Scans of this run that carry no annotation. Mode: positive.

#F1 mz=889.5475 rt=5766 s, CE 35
m/z, Intensity
550.5704, 7
551.4136, 45
583.4493, 3
610.2305, 21
611.3183, 100
860.9246, 3
861.7575, 18

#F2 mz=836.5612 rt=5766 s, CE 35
m/z, Intensity
256.9500, 3
260.2331, 4
313.3325, 100
331.1358, 5
337.3365, 37
417.1516, 3
465.2486, 8
524.6046, 4
538.8170, 6
539.4252, 87
563.2805, 26
575.5635, 81
580.4420, 5
597.8664, 4
615.8228, 3
638.5887, 5
639.7079, 3
666.1433, 4
682.3872, 5
683.5673, 5
685.8253, 3
783.6839, 4
799.2881, 3
801.4302, 17
804.4963, 5
817.4131, 9
818.7169, 39

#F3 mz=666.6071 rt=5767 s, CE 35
m/z, Intensity
311.2830, 10
339.2328, 5
373.3273, 4
374.1060, 4
381.3485, 4
415.2837, 19
441.7203, 6
465.5491, 6
488.9084, 5
498.4753, 6
537.1264, 6
549.9247, 7
553.3686, 6
574.3157, 7
597.4111, 4
599.5353, 12
617.6093, 13
620.8278, 7
621.5175, 5
623.6223, 7
631.8890, 4
635.2864, 8
639.0038, 5
648.5213, 7
649.6176, 100

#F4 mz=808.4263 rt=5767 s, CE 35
m/z, Intensity
447.3815, 5
460.2532, 4
483.3920, 17
488.4595, 4
499.4623, 6
500.5344, 32
501.5405, 21
540.5635, 5
558.5505, 48
560.6212, 11
566.5230, 14
568.7055, 13
584.5753, 8
608.4809, 6
612.4726, 36
620.5140, 4
630.5816, 21
641.4968, 4
643.5585, 7
646.6800, 11
655.3439, 5
669.3834, 12
671.6400, 9
687.6235, 34
697.5428, 5
705.7065, 6
715.5571, 30
733.6012, 25
744.4692, 12
746.5937, 35
762.5368, 11
764.5103, 5
771.9376, 4
772.5588, 14
789.8931, 21
790.5964, 100

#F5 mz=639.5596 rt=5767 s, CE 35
m/z, Intensity
187.0334, 5
189.1682, 7
195.0566, 5
205.0216, 5
219.0975, 5
231.2488, 5
307.3656, 5
308.1047, 5
311.2596, 5
319.2141, 7
336.7426, 6
356.3668, 5
369.0621, 16
371.3398, 52
387.1576, 66
389.2853, 100
404.7830, 13
406.4203, 15
407.0812, 49
427.3784, 5
447.0996, 8
451.2596, 5
467.2845, 6
482.9110, 9
521.9466, 14
547.4170, 9
549.3786, 8
565.5574, 6
577.2629, 8
586.0912, 6
592.8129, 5
603.3275, 6
607.6345, 9
611.5830, 30
621.4624, 79
630.1779, 14

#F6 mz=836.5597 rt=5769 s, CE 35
m/z, Intensity
313.3007, 87
337.4088, 40
355.3192, 5
468.5657, 4
537.0287, 4
539.3877, 100
563.3204, 19
575.6238, 57
578.4979, 5
587.1105, 5
596.7399, 6
636.3796, 5
666.7377, 5
792.5480, 6
801.5399, 40
818.5305, 21
819.5370, 22

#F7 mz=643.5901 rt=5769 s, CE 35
m/z, Intensity
259.1134, 4
265.0614, 3
267.2424, 4
311.0747, 3
360.0173, 5
364.9109, 5
370.9563, 5
372.1119, 4
393.0893, 3
412.2983, 3
459.2914, 100
477.7927, 6
490.4528, 4
496.5015, 3
500.3477, 4
519.1700, 3
521.4391, 4
536.5744, 4
547.0829, 7
558.2126, 6
584.6088, 3
586.5803, 3
588.6837, 9
591.2624, 6
598.2386, 4
600.6688, 8
603.0540, 5
608.2178, 6
612.3118, 11
617.3310, 4
626.3488, 51
627.3075, 47

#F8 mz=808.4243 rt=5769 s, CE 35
m/z, Intensity
333.3494, 5
414.3370, 4
444.4699, 6
446.5403, 5
460.4537, 9
483.4644, 8
485.4927, 3
499.3511, 4
500.5056, 28
501.5219, 14
540.4682, 8
558.4832, 36
560.6429, 10
566.4736, 8
568.3802, 10
584.6464, 9
586.5945, 4
600.4166, 5
602.3585, 5
604.6050, 3
612.4131, 45
630.6364, 19
643.5954, 3
646.3310, 3
652.3188, 8
669.5803, 12
671.4547, 8
687.5499, 40
705.5038, 13
715.4681, 18
733.4102, 22
744.4571, 6
746.4750, 15
762.6782, 7
772.6664, 9
790.4604, 100

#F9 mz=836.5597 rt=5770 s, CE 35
m/z, Intensity
264.9751, 3
313.2968, 99
314.2575, 14
331.2521, 5
337.2885, 35
338.3546, 8
345.2779, 4
385.2131, 3
413.2143, 5
445.3273, 3
466.0986, 5
489.3630, 3
539.3807, 100
540.3690, 19
563.3713, 22
575.5753, 69
576.6749, 16
578.5729, 9
603.4986, 4
610.3266, 4
630.3921, 6
661.0440, 3
777.9354, 4
782.6976, 4
801.3797, 14
802.4909, 8
813.7337, 7
816.3891, 4
818.7148, 7
819.4929, 15

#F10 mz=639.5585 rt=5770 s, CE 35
m/z, Intensity
190.7901, 3
204.8547, 3
369.1815, 8
371.3489, 26
387.1838, 38
389.2462, 100
406.3347, 10
406.9909, 36
447.2878, 5
457.2864, 5
505.2795, 4
563.3441, 4
579.7629, 3
603.6606, 5
607.5778, 4
608.3757, 3
611.5089, 17
621.5910, 68
622.4526, 4
630.2841, 6

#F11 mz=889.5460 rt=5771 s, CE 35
m/z, Intensity
550.6964, 4
551.4018, 39
552.3525, 14
611.2890, 100
612.4165, 30
861.6771, 15
862.6813, 9

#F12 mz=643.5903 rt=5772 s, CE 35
m/z, Intensity
278.1470, 6
355.7107, 4
373.3547, 10
385.1722, 4
399.3415, 3
438.3846, 4
456.1122, 4
457.3646, 4
459.2300, 100
459.8590, 3
465.2291, 3
507.7674, 4
510.3939, 4
529.4105, 5
544.2005, 5
573.5084, 4
580.1223, 8
583.5586, 3
584.7256, 8
588.2360, 7
600.0351, 4
606.1540, 3
608.5460, 4
609.3771, 5
614.1723, 4
621.7062, 4
626.3444, 47
627.2545, 18
628.5654, 5
634.7565, 10
640.6078, 5

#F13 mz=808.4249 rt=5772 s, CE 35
m/z, Intensity
414.3967, 5
446.7013, 8
483.4496, 15
499.5850, 7
500.5699, 32
502.5698, 6
512.6008, 8
514.5356, 4
540.3868, 12
557.9749, 7
558.5899, 59
560.4617, 13
566.6787, 8
568.6083, 15
584.6867, 12
586.6867, 4
604.3702, 5
612.4665, 46
630.4494, 14
641.6132, 7
646.6071, 5
652.2084, 6
661.6658, 8
669.5641, 10
687.4887, 34
697.5817, 5
705.5491, 8
715.4668, 35
733.5301, 43
744.5507, 15
746.5797, 36
751.7710, 5
762.5908, 5
772.6177, 8
789.4690, 10
790.5962, 100

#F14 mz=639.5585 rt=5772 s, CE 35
m/z, Intensity
190.7907, 3
246.1727, 3
334.0879, 5
355.4328, 3
369.4013, 8
373.1221, 6
387.2382, 36
389.3457, 97
406.9868, 35
409.3738, 3
445.5464, 3
449.4705, 4
452.8069, 5
493.5751, 3
510.4043, 5
525.3060, 5
562.9828, 5
575.6788, 3
579.2198, 4
580.2691, 9
595.5103, 6
603.5370, 5
604.3709, 12
607.3049, 7
611.0062, 5
611.7410, 9
621.4915, 100
622.1860, 4
624.2059, 3

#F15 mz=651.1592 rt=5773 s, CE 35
m/z, Intensity
271.1036, 100
433.1382, 6
518.6250, 4
519.2314, 68
565.2486, 7
632.4334, 4
633.2949, 7

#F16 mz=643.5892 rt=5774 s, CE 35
m/z, Intensity
237.0396, 9
331.3455, 37
356.1953, 13
404.0626, 11
489.2828, 9
502.9476, 6
540.6870, 13
547.5671, 6
565.4703, 13
574.9193, 7
583.5687, 49
591.3372, 8
593.2541, 9
597.2902, 23
602.3814, 13
611.2289, 9
625.4559, 100
627.3444, 8
628.3760, 13
634.1474, 12

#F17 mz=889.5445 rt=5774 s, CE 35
m/z, Intensity
551.3380, 41
552.3394, 15
583.3615, 3
611.3161, 100
612.4154, 30
861.6978, 14
862.6802, 8

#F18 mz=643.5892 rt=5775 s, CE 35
m/z, Intensity
234.2241, 5
263.0466, 3
264.7087, 4
309.0989, 5
327.2839, 5
339.3514, 5
357.2944, 4
370.8650, 7
374.4138, 4
391.2440, 7
401.0559, 4
415.3298, 5
420.7024, 3
435.8880, 4
446.0406, 7
459.3994, 100
467.4985, 4
498.0763, 8
517.0566, 9
545.8161, 6
571.7268, 4
577.3612, 3
581.8268, 3
585.2087, 4
589.4084, 6
595.5346, 4
598.3815, 6
602.9796, 13
608.4018, 4
609.3796, 6
610.6993, 4
613.1129, 4
617.7418, 3
626.1339, 32
627.4685, 11

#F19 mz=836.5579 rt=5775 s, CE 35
m/z, Intensity
313.3196, 100
314.3641, 6
331.2585, 7
337.3785, 36
465.2991, 9
539.4359, 67
540.5210, 9
563.4276, 27
564.2974, 6
575.5721, 70
576.5565, 14
578.4431, 8
599.4659, 4
611.2300, 3
766.6418, 4
801.6000, 16
802.5215, 7
818.7482, 17
819.5695, 26
820.3062, 4
828.5400, 3

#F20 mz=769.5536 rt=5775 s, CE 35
m/z, Intensity
229.0032, 17
283.1243, 15
319.1573, 62
331.6799, 16
335.2385, 44
365.2086, 14
371.0087, 17
387.1946, 26
396.3120, 14
410.3104, 15
429.9594, 18
465.4914, 18
473.2611, 23
493.4750, 20
517.4990, 16
538.3441, 27
540.9198, 34
541.8100, 15
580.1594, 25
585.6242, 31
587.4678, 16
590.5956, 14
601.0798, 33
608.5259, 15
640.6089, 19
641.6198, 14
643.6059, 17
698.8286, 22
709.7289, 100
712.7828, 31
713.8058, 19
725.6332, 22
727.3846, 39
734.4881, 15
750.6566, 42
751.3609, 54

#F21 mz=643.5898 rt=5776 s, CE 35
m/z, Intensity
207.1351, 8
245.1741, 8
247.2302, 8
271.0458, 11
288.2047, 9
317.1136, 11
365.2552, 27
372.2297, 22
387.2361, 12
402.4188, 13
409.0908, 8
448.4554, 8
471.4786, 13
513.7916, 9
526.3441, 17
527.6297, 11
543.3226, 11
555.3477, 19
556.5782, 16
565.1055, 10
569.6404, 13
572.3115, 28
575.7603, 15
581.5390, 9
583.5892, 16
607.8631, 21
608.8151, 8
611.2840, 23
615.8318, 8
625.3027, 100
626.0343, 11
626.6984, 24
628.5920, 12

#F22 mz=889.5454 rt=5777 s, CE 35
m/z, Intensity
551.3476, 38
552.3171, 14
583.2612, 3
611.3052, 100
612.3572, 27
861.6752, 13
862.6323, 9

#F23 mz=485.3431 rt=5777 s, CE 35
m/z, Intensity
205.2038, 8
218.7800, 8
229.1604, 9
231.1275, 9
233.0425, 8
237.1676, 6
243.2008, 8
245.1839, 9
247.1180, 9
257.1710, 7
259.2489, 13
261.2142, 9
267.0393, 6
281.2475, 15
305.0831, 8
316.6619, 7
325.2192, 8
331.3211, 14
341.2088, 8
343.3239, 25
345.3340, 9
357.1566, 18
359.3402, 39
369.3265, 20
371.4066, 11
373.4469, 11
385.2152, 8
386.3702, 12
387.3894, 33
413.4753, 7
429.3727, 9
441.3603, 6
443.3509, 9
455.4071, 7
457.4843, 71
467.4600, 100

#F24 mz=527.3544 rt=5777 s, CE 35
m/z, Intensity
243.0640, 3
256.0591, 4
271.2701, 4
273.1933, 4
277.3337, 4
283.1689, 5
289.2356, 6
347.3611, 9
359.3694, 7
361.1782, 6
367.3920, 4
368.4252, 5
381.3474, 6
382.4114, 4
383.4142, 8
387.4148, 4
399.3900, 4
400.4395, 8
401.4894, 10
413.5050, 6
427.6574, 8
428.3149, 4
429.4056, 9
443.4515, 6
457.4183, 6
466.8841, 18
467.5148, 100
469.7515, 4
470.7188, 8
471.4816, 11
481.5247, 6
484.9041, 11
485.5708, 76
499.5405, 20
508.1434, 8
509.5049, 45

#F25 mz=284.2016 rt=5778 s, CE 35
m/z, Intensity
93.9792, 4
121.9855, 12
129.9366, 25
156.1306, 35
157.0831, 100
157.9804, 13
159.0284, 4
160.1246, 7
161.1018, 7
168.0605, 12
170.0581, 12
171.0624, 7
172.1196, 7
174.1047, 8
176.2166, 4
182.0419, 7
183.1091, 6
184.0823, 10
184.9802, 23
186.0404, 41
188.1447, 5
198.1271, 9
199.0636, 33
200.1389, 51
212.1940, 4
213.0673, 8
214.2036, 10
225.2307, 6
228.2006, 8
242.2315, 18
243.2030, 5
247.1726, 5
254.2474, 6
256.3046, 72
266.2209, 44
267.2747, 8

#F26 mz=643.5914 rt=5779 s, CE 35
m/z, Intensity
207.2254, 17
229.0089, 9
244.8925, 14
246.7943, 15
265.0944, 12
328.0972, 11
331.2834, 18
338.2332, 11
372.2716, 31
405.3123, 13
409.3235, 19
417.2084, 13
456.2289, 14
497.3753, 13
513.4543, 13
515.5373, 12
535.0989, 15
545.3874, 22
546.7293, 11
547.5912, 18
552.5250, 15
593.5943, 33
597.1693, 20
601.1406, 13
608.3148, 10
614.2886, 12
615.0847, 11
616.3088, 15
624.4737, 39
625.3703, 100
625.9771, 22
626.6411, 35
627.2974, 16
629.6182, 14
632.7151, 27
634.3991, 15

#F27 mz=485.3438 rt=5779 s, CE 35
m/z, Intensity
191.0524, 11
206.9393, 11
217.1861, 12
219.1333, 10
221.2389, 12
233.0113, 10
243.1227, 13
245.0822, 10
247.2525, 10
259.1434, 12
275.2226, 15
288.3274, 12
297.3655, 12
315.3921, 13
329.1866, 13
331.1732, 14
343.2676, 37
345.3193, 24
347.3459, 10
355.2896, 12
357.3521, 39
359.4149, 38
369.3209, 10
371.4236, 10
373.3206, 36
386.2959, 21
387.4561, 60
401.2847, 24
411.4413, 10
429.2948, 13
439.4669, 11
443.4989, 25
455.4025, 10
457.4646, 73
466.8787, 23
467.5389, 100

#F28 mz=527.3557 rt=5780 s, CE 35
m/z, Intensity
231.1137, 4
257.2857, 5
271.0386, 5
278.8939, 4
282.9906, 4
301.1256, 5
315.2745, 5
319.3782, 6
341.3865, 7
354.3690, 4
357.4203, 13
359.2163, 6
369.3740, 5
370.3713, 5
383.4226, 6
385.3387, 5
386.2249, 5
397.4141, 12
398.4301, 4
399.3629, 4
401.4154, 9
412.3097, 7
413.7476, 6
427.4027, 7
428.4336, 4
429.5214, 5
443.5055, 6
457.5313, 6
467.4940, 100
468.5182, 4
470.3368, 5
485.3989, 73
499.5264, 13
508.3932, 18
509.3984, 29
510.5021, 5

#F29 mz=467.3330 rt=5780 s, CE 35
m/z, Intensity
207.0663, 10
215.1920, 10
219.1157, 10
229.1129, 13
241.1015, 20
243.2322, 19
247.1228, 13
253.0390, 11
255.2151, 17
257.1783, 26
269.2053, 24
271.1748, 21
283.2262, 14
285.3182, 20
297.3398, 9
301.1960, 15
313.2509, 13
317.2498, 13
329.2334, 12
331.2065, 11
341.3081, 28
351.3467, 16
353.1926, 10
354.3149, 10
355.4033, 44
365.4255, 12
367.2314, 20
368.3142, 42
369.3437, 100
379.2993, 15
381.3495, 18
383.3788, 63
397.4665, 22
411.4631, 17
439.3286, 53
449.3534, 80

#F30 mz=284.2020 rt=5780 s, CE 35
m/z, Intensity
121.9760, 13
129.0301, 5
130.0063, 22
131.0523, 4
156.0292, 40
156.9672, 100
157.9715, 15
160.0999, 9
161.0814, 4
162.0659, 6
168.0431, 12
169.1934, 5
170.0881, 15
171.1088, 9
172.0678, 12
174.0955, 8
182.0449, 7
184.0676, 9
185.0839, 27
186.1541, 47
187.0922, 4
198.1360, 11
199.0828, 39
200.0441, 60
212.1884, 5
213.0801, 9
214.1156, 10
225.1012, 6
228.2303, 4
242.1978, 19
243.1751, 6
248.1591, 5
254.2858, 6
256.2176, 87
266.1901, 48
267.1917, 9

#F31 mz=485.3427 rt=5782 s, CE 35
m/z, Intensity
155.0997, 10
205.2207, 9
207.1349, 9
229.1626, 10
230.9626, 9
243.1328, 17
247.2053, 8
257.2478, 8
259.1526, 11
261.0199, 17
271.2272, 16
273.2802, 13
281.2630, 9
287.2037, 11
289.1256, 9
297.3065, 8
327.3769, 9
329.3391, 8
331.2603, 16
338.9184, 9
343.3296, 25
345.2687, 18
357.3016, 25
359.3301, 65
369.3072, 18
371.3969, 10
372.7482, 9
373.3642, 22
383.4015, 16
386.3078, 22
387.3703, 45
400.3503, 10
401.3294, 13
439.4901, 12
457.4834, 77
467.4843, 100

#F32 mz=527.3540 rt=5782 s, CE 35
m/z, Intensity
257.2095, 9
285.1306, 4
289.1382, 4
302.2322, 4
317.2668, 5
343.3712, 4
347.3906, 7
356.3301, 4
357.3270, 5
369.3585, 5
382.4259, 6
383.4355, 13
384.3036, 6
385.2007, 8
387.3753, 5
397.4251, 11
399.3585, 12
401.4157, 9
412.4785, 4
415.4001, 7
427.4103, 4
428.4380, 7
429.3115, 6
441.0992, 8
455.9020, 4
467.3366, 100
470.5457, 12
471.4321, 20
483.4465, 4
484.8388, 17
485.4750, 70
497.1132, 5
498.4747, 12
499.5714, 19
508.4016, 29
509.4471, 42

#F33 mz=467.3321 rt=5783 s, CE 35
m/z, Intensity
241.1302, 13
243.2144, 18
253.1232, 10
257.2403, 29
259.2469, 16
267.1940, 10
269.2429, 24
271.0351, 29
281.2120, 11
283.2487, 24
285.1676, 22
299.2971, 14
301.3019, 9
303.2893, 9
311.3480, 11
315.2242, 9
325.1991, 24
339.2745, 21
340.3689, 11
341.3970, 41
343.3819, 14
353.3232, 9
355.3611, 52
357.3922, 12
367.3573, 18
368.2919, 35
369.2863, 100
381.3416, 17
382.3621, 26
383.3946, 63
395.3425, 11
397.3889, 40
411.4933, 18
425.3009, 11
439.4173, 98
449.4878, 88

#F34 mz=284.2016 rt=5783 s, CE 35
m/z, Intensity
121.9832, 12
130.0600, 21
134.1276, 4
156.0246, 33
156.9937, 100
158.0622, 13
160.0868, 9
161.1129, 7
162.0517, 5
168.1174, 10
170.1512, 11
171.1278, 7
172.1412, 7
174.1186, 8
176.1345, 5
182.1620, 8
184.1478, 13
185.0512, 19
186.0359, 45
198.0653, 10
199.0833, 39
200.1405, 54
212.1180, 6
213.1843, 7
214.2407, 7
225.2221, 5
226.2197, 4
228.1945, 5
241.2137, 5
242.1957, 25
243.2115, 7
248.2076, 6
254.1401, 5
256.1797, 80
266.1502, 46
267.2009, 8

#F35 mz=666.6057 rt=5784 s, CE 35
m/z, Intensity
237.1988, 5
260.0718, 9
313.2148, 9
323.2238, 7
324.1674, 7
357.1882, 7
378.3390, 7
383.3488, 7
393.3578, 7
406.7447, 9
437.1031, 7
446.5328, 6
470.3596, 14
495.0710, 11
498.3337, 7
523.5936, 7
535.2390, 9
536.2307, 9
537.8533, 7
549.5407, 10
580.1921, 7
584.4641, 8
599.5643, 8
607.4420, 20
622.5788, 8
623.5386, 15
630.7689, 16
638.4600, 5
648.4318, 100
649.2958, 12

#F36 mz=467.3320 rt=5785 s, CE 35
m/z, Intensity
241.2251, 14
243.2555, 29
257.1764, 29
269.2250, 15
271.1440, 23
281.2027, 15
283.2358, 17
285.2188, 29
297.2390, 11
299.1920, 20
313.2285, 21
323.3019, 12
327.2361, 30
329.2773, 17
339.2620, 21
340.2334, 10
341.3297, 57
351.3354, 15
353.3351, 13
355.3854, 48
357.3483, 17
367.3195, 19
368.3196, 43
369.2671, 100
371.6520, 17
381.3100, 12
382.3028, 42
383.4332, 98
397.4415, 13
399.4364, 11
411.3788, 16
425.4860, 19
438.3495, 12
439.4995, 50
448.9063, 15
452.4478, 10

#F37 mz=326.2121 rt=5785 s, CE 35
m/z, Intensity
129.0099, 3
182.0932, 11
183.1086, 4
184.1344, 10
185.1346, 5
186.1464, 5
198.0435, 100
199.0918, 22
200.1831, 5
210.0894, 6
212.1006, 8
213.1545, 6
226.0865, 17
227.1135, 26
228.1519, 11
240.1708, 20
241.1667, 10
242.1981, 5
249.3037, 4
254.2247, 5
255.3004, 4
266.2634, 15
267.2712, 6
268.2044, 7
280.2728, 3
283.2198, 35
284.2255, 61
285.3115, 12
298.2881, 16
299.3700, 5
308.2600, 45
309.2487, 62

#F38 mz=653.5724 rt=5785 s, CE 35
m/z, Intensity
187.0990, 4
201.0175, 9
233.1709, 3
271.0420, 11
272.2346, 8
273.1070, 11
285.2429, 5
323.3174, 4
341.3553, 4
345.3749, 3
355.4278, 6
383.4075, 32
387.4516, 6
389.3564, 7
401.2222, 13
403.2863, 7
406.8792, 7
443.3773, 4
456.4004, 3
517.4085, 6
521.2955, 11
569.4496, 4
599.4932, 5
612.4926, 3
621.7476, 4
635.6182, 100

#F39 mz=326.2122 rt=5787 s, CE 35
m/z, Intensity
182.0925, 11
184.0598, 10
185.1352, 4
186.1356, 5
198.0491, 100
199.1307, 7
200.1818, 3
209.1955, 3
210.1584, 6
212.1789, 8
226.1227, 17
227.1115, 18
228.1511, 7
240.1790, 18
241.1762, 5
242.1716, 4
254.1706, 5
255.1786, 5
266.1515, 18
267.3140, 3
268.2280, 9
269.2649, 6
283.2282, 40
284.2319, 59
298.3109, 18
307.3748, 5
308.2665, 50

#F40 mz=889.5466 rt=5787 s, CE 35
m/z, Intensity
550.5610, 10
551.3735, 50
579.4455, 3
583.4952, 4
609.5987, 3
610.4562, 26
611.4390, 100
860.9782, 5
861.6783, 19

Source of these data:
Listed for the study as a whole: Petroselinum crispum, blank sample
Acquired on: LTQ-FT (Thermo Fisher Scientific)
Sample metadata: treatment: cultivation shelf grown; tissue: root; organism: Petroselinum crispum
Study: LC-MS analysis of parsley
